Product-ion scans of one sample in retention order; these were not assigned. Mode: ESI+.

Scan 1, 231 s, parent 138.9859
84.958,100
102.968,62
102.996,15
120.981,46
122.974,11
124.904,3

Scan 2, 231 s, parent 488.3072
184.167,20
199.133,100
215.128,94
284.896,22
369.215,20
397.878,21
411.213,25
417.366,21
418.919,22
442.850,25
452.140,30
458.164,21
470.837,27
477.751,31

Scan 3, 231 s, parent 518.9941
97.103,15
196.997,13
206.098,14
215.128,100
229.141,78
249.911,16
256.963,21
452.105,18
461.021,14
488.830,17
498.497,40
498.651,13
499.476,14
507.500,42

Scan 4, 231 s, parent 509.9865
176.078,26
243.055,33
307.165,28
315.997,30
326.107,28
327.893,25
335.339,24
368.862,28
379.973,32
451.516,25
453.951,25
470.121,36
480.525,27
507.502,100

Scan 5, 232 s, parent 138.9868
84.957,29
102.969,100
120.981,78
134.943,3
138.987,29

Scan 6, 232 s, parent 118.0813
90.947,100

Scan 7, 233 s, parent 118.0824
118.085,100
118.141,2

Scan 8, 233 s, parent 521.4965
137.057,27
163.076,29
203.140,29
215.127,25
283.907,30
377.982,26
424.489,24
433.027,23
498.494,27
499.162,49
507.502,65
516.502,100
518.345,27
519.311,41

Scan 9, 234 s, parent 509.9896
156.077,27
238.043,29
388.181,21
421.181,24
451.496,26
498.490,45
500.498,41
501.481,21
505.948,21
507.209,21
507.299,20
507.498,100
507.997,38
509.993,21

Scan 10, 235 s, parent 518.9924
191.070,23
291.854,38
322.074,31
374.175,23
380.035,30
393.128,21
480.486,23
498.494,68
498.998,24
507.495,100
509.007,24
510.000,23
516.527,35
517.279,27

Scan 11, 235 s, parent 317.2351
198.185,100
199.073,2
199.179,6
199.216,3
200.879,3
236.981,6
245.029,8
260.916,6
277.135,5
297.937,9
300.025,9
300.917,6
301.062,3
313.152,5

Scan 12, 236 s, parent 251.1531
116.986,23
164.045,23
166.002,28
173.931,26
175.937,31
191.941,18
198.929,19
216.947,18
230.079,13
230.129,30
234.952,100
239.939,16

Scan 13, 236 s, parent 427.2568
132.073,73
161.121,60
177.062,47
181.088,63
189.124,78
255.876,83
301.124,67
330.388,51
352.802,47
372.855,50
394.377,84
407.134,57
408.247,53
425.220,100

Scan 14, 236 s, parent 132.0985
86.094,100
104.061,59
119.954,28

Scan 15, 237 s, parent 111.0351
79.016,89
88.022,63
96.008,100
97.026,57
99.013,53
99.133,13
100.029,7

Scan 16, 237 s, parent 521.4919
261.149,17
379.236,16
398.067,19
445.154,16
451.480,24
455.141,19
474.135,17
498.499,20
498.679,17
499.173,16
507.490,100
509.013,21
516.501,20
519.256,19

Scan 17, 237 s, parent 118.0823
100.023,14
118.086,100

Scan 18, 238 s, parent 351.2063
130.998,73
169.135,89
233.115,78
251.120,66
255.311,37
260.912,52
275.163,47
291.194,49
295.223,46
305.135,53
305.884,69
306.092,66
313.101,63
349.203,100

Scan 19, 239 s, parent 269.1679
93.066,45
121.099,55
135.114,21
167.912,100
177.124,44
181.076,76
189.099,65
231.115,66
234.954,51
243.091,68
249.951,45
250.943,59
251.910,28
252.961,38

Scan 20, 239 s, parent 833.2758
167.072,45
254.071,45
363.043,47
399.129,40
422.123,40
427.275,90
428.272,60
598.152,52
636.164,48
642.737,47
700.083,53
726.526,50
803.292,46
831.288,100

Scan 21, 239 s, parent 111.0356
87.006,50
88.020,84
88.084,10
97.027,100
108.019,48
109.036,45

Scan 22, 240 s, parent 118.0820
100.026,18
118.085,100

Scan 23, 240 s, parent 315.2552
123.118,5
127.071,6
149.056,4
202.106,4
211.804,5
212.199,100
213.204,16
275.927,6
278.950,8
279.027,5
283.911,6
285.065,3
289.880,4
315.258,13

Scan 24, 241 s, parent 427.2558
127.089,82
207.079,92
207.095,64
211.081,61
283.860,69
323.001,58
328.198,71
330.763,60
381.067,61
402.997,61
407.453,68
412.256,100
425.245,82
425.309,63

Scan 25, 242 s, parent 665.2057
149.099,68
175.113,67
222.065,65
310.111,90
344.080,100
347.989,61
361.090,93
446.983,86
452.427,68
483.983,81
526.303,63
611.075,63
619.568,63
621.646,90

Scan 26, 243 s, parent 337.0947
101.055,100
192.978,69
194.915,16
202.104,47
216.890,89
217.090,65
257.026,81
261.067,70
261.143,60
298.910,82
331.214,52
335.210,66
335.232,39

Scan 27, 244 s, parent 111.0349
79.018,63
82.023,50
88.019,34
92.941,26
93.041,14
99.012,100
100.033,63

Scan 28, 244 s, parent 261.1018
77.004,80
171.071,100
179.031,50
213.037,66
217.064,12
234.128,74
239.040,48
242.088,25
245.073,29
255.971,13

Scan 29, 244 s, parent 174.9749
133.066,100

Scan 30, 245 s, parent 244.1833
110.104,23
121.101,34
163.149,25
169.988,32
180.171,24
186.003,19
186.104,42
203.057,19
207.139,19
208.170,38
226.180,100
226.236,23
227.180,28
230.933,37

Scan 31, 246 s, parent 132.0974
86.098,22
113.964,100
114.996,22

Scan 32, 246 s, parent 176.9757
136.072,31
150.005,18
159.081,14
159.969,16
174.988,15
176.979,100

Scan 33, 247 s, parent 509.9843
101.059,21
166.034,23
228.902,22
247.938,22
255.014,22
321.923,21
359.967,21
404.182,25
468.240,23
498.487,36
498.997,22
507.509,100
507.991,40
508.032,20

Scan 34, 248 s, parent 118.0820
100.021,17
111.853,4
118.083,100

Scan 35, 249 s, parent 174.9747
109.094,63
110.103,77
130.037,95
130.082,100
151.977,74
156.974,61
158.969,53

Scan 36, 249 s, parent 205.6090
96.038,17
96.996,20
115.053,19
121.063,25
147.042,17
162.095,19
176.094,39
179.096,20
183.035,19
185.098,53
186.934,19
194.105,100
199.065,18
203.113,68

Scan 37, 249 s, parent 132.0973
86.101,47
111.017,62
132.099,100

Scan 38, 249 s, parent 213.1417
93.067,18
117.069,13
133.100,14
149.013,10
149.131,28
150.135,12
155.914,10
159.081,10
159.117,23
167.144,17
177.131,19
194.103,38
195.139,100
203.110,25

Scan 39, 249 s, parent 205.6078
93.070,16
110.976,12
143.072,17
145.071,18
146.996,13
153.093,16
159.044,16
162.070,13
173.117,17
179.112,15
180.103,13
185.101,27
194.106,81
203.111,100

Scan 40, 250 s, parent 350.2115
83.083,42
99.082,29
149.130,26
190.145,25
195.136,38
197.149,27
213.147,96
214.151,26
269.103,41
277.217,100
278.216,43
287.114,51
295.227,88
333.170,30

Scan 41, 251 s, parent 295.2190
99.081,17
107.085,24
125.103,17
127.083,20
151.099,16
171.110,19
175.148,16
183.164,15
193.020,16
249.102,18
259.208,16
269.914,16
275.974,17
277.213,100

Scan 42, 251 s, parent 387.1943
167.065,48
238.083,58
245.019,75
247.079,79
261.065,55
263.055,67
267.069,47
287.111,100
304.051,65
341.032,54
348.928,54
359.251,77
368.180,54
369.196,96

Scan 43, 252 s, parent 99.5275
87.001,100
88.031,76

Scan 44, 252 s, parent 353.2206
81.067,68
93.876,16
140.116,59
229.065,42
241.144,61
284.897,54
310.830,54
318.694,100
319.275,22
327.161,72
348.911,63
351.143,79
351.213,68

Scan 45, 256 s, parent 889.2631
131.087,60
183.066,58
219.055,93
232.069,62
385.114,56
417.155,64
439.131,62
440.139,100
662.086,59
664.212,59
665.203,83
681.926,57
706.168,58
877.626,67

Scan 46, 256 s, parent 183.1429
96.076,9
97.965,20
111.127,8
112.122,33
113.962,31
114.932,18
131.967,14
138.022,21
138.124,33
141.956,14
159.969,100
165.049,21
165.136,51
177.979,28

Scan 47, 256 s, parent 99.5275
79.015,7
88.021,100

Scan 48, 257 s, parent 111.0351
74.975,60
79.014,100
87.004,96
99.879,42
103.915,61
109.031,73

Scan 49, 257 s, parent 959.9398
263.086,75
275.039,73
277.116,58
288.175,85
308.056,76
348.077,82
471.084,57
478.079,100
521.629,68
541.088,67
572.241,60
730.135,99
935.340,66
957.987,61

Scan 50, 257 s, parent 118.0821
82.011,18
118.086,100

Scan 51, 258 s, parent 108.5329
81.521,33
90.945,14
98.511,100

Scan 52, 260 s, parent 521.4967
233.119,18
236.068,19
281.100,21
338.816,21
362.313,18
381.204,19
404.491,20
448.893,19
454.952,18
498.488,24
507.492,100
516.992,21
519.016,19
519.298,21

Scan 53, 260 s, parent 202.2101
109.101,95
165.013,100
174.976,89

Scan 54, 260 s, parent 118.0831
118.033,21
118.086,100
118.119,16

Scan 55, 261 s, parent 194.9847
116.002,25
133.085,39
134.928,36
176.981,100
184.024,37

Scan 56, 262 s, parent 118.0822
100.022,8
118.085,100

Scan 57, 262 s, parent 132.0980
112.988,15
113.963,41
132.100,100

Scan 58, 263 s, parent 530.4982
241.138,48
251.130,32
352.163,32
368.113,33
404.246,41
404.485,42
480.005,31
480.101,42
498.486,100
498.979,48
507.497,37
514.365,34
520.510,39
521.969,32

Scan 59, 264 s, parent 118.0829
100.022,3
118.083,100

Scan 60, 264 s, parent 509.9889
134.075,34
233.157,28
251.866,26
312.955,26
353.220,25
354.112,25
416.983,24
434.083,24
435.409,25
451.485,26
498.489,50
498.982,47
507.507,71
507.998,100

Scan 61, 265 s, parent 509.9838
151.116,41
226.959,29
226.995,30
233.083,35
321.931,36
334.859,29
339.938,34
411.924,37
421.852,38
436.023,31
498.492,100
507.497,97
508.006,61
508.256,35

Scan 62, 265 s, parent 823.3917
117.088,9
147.099,8
287.033,8
353.084,12
406.111,11
453.337,100
454.334,21
455.335,10
476.149,8
632.636,12
646.861,9
647.380,26
679.911,9
729.151,13

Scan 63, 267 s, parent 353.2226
139.035,71
212.100,100
233.910,19
234.894,20
249.103,48
295.218,47
296.198,78
313.193,54
314.871,34
326.913,75
351.205,98
351.290,78

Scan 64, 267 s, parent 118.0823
100.023,100

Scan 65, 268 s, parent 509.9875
117.091,34
147.097,20
172.122,17
185.946,21
443.488,18
454.875,16
454.929,16
498.491,100
499.494,20
507.305,17
507.447,18
507.496,61
507.991,46
508.302,19

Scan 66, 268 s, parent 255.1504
133.097,21
135.077,40
135.116,22
139.072,25
167.144,22
193.154,24
194.163,21
195.137,100
199.934,24
217.077,21
218.066,22
218.934,21
236.945,26
242.914,23

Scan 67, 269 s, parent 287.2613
113.063,4
166.974,2
217.027,2
223.014,5
226.218,100
226.284,5
227.221,26
269.917,3
270.246,19
270.296,3
271.171,8
271.239,5
277.011,4
285.289,3

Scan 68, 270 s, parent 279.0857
117.071,35
144.045,22
185.214,45
199.122,18
201.043,46
206.900,58
217.139,53
219.057,100
220.059,30
224.912,23
255.047,34
277.145,67
277.184,36
277.215,32

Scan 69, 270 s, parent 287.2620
175.156,6
204.107,3
222.120,5
226.217,100
227.218,18
229.003,3
247.051,5
254.181,4
267.124,5
267.955,5
269.225,6
270.241,8
271.247,8
277.137,4

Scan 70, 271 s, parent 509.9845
243.874,16
319.183,13
333.201,13
385.021,19
414.862,16
417.843,17
454.956,15
473.144,17
482.864,20
498.504,30
498.999,26
499.499,16
507.503,100
507.997,21

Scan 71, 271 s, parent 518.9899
227.120,34
229.039,32
277.098,37
359.193,35
432.172,35
454.924,34
472.458,39
473.763,34
478.794,49
498.493,39
499.985,43
507.504,100
516.787,38
517.312,57

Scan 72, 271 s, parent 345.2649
226.216,100
227.219,15

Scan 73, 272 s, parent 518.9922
127.112,23
379.217,19
383.207,21
395.478,42
419.249,19
437.318,21
445.474,24
462.807,20
485.279,20
487.211,19
498.487,61
507.496,100
507.988,25
510.496,28

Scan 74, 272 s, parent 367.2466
142.997,52
156.069,77
166.166,100
201.115,58
226.216,96
288.100,67
301.214,90
309.254,65
332.229,84
346.116,76
346.278,61
347.172,87
349.214,80
365.151,60

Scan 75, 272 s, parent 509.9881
181.112,41
279.348,49
305.162,38
339.953,45
374.829,42
385.473,39
395.474,52
446.862,40
451.509,38
460.515,44
494.337,43
498.497,100
507.504,86
508.281,40

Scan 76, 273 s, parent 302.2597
96.087,15
109.101,14
203.111,12
226.214,100
234.219,17
236.239,31
263.074,17
264.227,11
266.247,62
267.257,19
272.876,11
284.255,19
284.273,14
285.281,14

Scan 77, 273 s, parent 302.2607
120.077,11
181.068,17
211.954,14
214.119,16
226.217,23
248.224,13
253.111,12
262.073,16
263.091,11
266.244,100
267.253,28
270.967,21
275.047,12
284.257,28

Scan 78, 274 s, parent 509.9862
95.084,17
133.082,19
171.051,28
306.867,17
347.101,22
384.994,24
451.490,48
469.277,18
475.793,28
489.486,20
498.496,21
498.992,19
507.496,100
508.003,42

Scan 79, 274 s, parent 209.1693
144.097,70
151.031,86
174.105,58
181.087,85
185.099,65
190.107,100
193.126,40
206.979,60

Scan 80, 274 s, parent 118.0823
100.023,16
101.026,15
118.085,100

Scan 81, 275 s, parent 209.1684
83.046,20
144.105,44
146.119,100
154.077,9
158.069,40
172.094,47
174.980,31
184.977,38

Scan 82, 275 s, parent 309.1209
95.087,82
107.048,100
172.076,50
191.938,55
209.068,60
235.877,92
248.958,56
249.143,55
261.911,66
291.202,55
292.209,38
292.955,60
293.085,45
307.209,69

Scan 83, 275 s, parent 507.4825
158.094,42
169.950,25
229.076,31
244.999,25
255.009,25
319.191,38
386.471,37
395.483,31
408.378,32
439.228,25
452.506,36
453.948,25
493.081,28
498.500,100

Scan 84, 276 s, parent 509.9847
124.121,29
191.131,26
274.075,20
386.477,21
424.954,23
428.947,20
451.497,25
480.486,22
487.945,21
498.503,100
507.498,86
507.577,20
507.671,21
508.005,40

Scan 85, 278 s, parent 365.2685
93.068,33
126.051,57
139.073,38
170.953,40
221.065,38
229.224,51
240.232,33
246.106,64
262.211,35
263.215,34
267.280,31
273.099,34
307.268,100
330.131,41

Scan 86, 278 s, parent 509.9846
103.073,45
117.079,42
117.091,37
147.098,42
192.128,36
279.174,49
297.194,35
327.270,35
339.283,39
433.947,62
454.925,100
480.990,35
507.294,36
507.498,54

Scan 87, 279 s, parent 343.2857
123.113,1
183.172,2
226.217,2
240.232,100
241.234,16

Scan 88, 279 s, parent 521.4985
117.089,17
133.086,26
253.153,19
334.019,18
373.056,18
397.683,18
421.202,22
433.930,18
498.484,70
499.001,19
507.499,100
508.007,21
519.317,20
519.512,20

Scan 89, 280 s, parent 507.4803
103.075,71
123.040,34
147.104,92
161.113,56
174.122,36
177.120,40
249.001,37
342.903,39
355.221,34
377.463,55
404.480,40
452.475,45
483.844,43
498.493,100

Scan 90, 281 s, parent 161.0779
84.956,36
120.987,95
130.066,49
132.062,11
143.993,17
156.031,100

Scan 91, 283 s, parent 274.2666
105.052,56
191.074,62
216.049,88
217.078,63
223.931,83
228.945,100
229.071,56
256.260,61
261.086,60
263.094,13
264.258,83

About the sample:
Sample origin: Homo sapiens
Instrument: maXis
Study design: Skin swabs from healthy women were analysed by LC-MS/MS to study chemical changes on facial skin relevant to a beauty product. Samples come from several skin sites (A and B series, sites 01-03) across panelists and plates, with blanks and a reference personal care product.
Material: facial skin swab
Clinical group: healthy
Extract: ethanol-water 1:1
Method: C18 reverse phase, ESI positive, maXis
Data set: Shiseido skin samples
MassIVE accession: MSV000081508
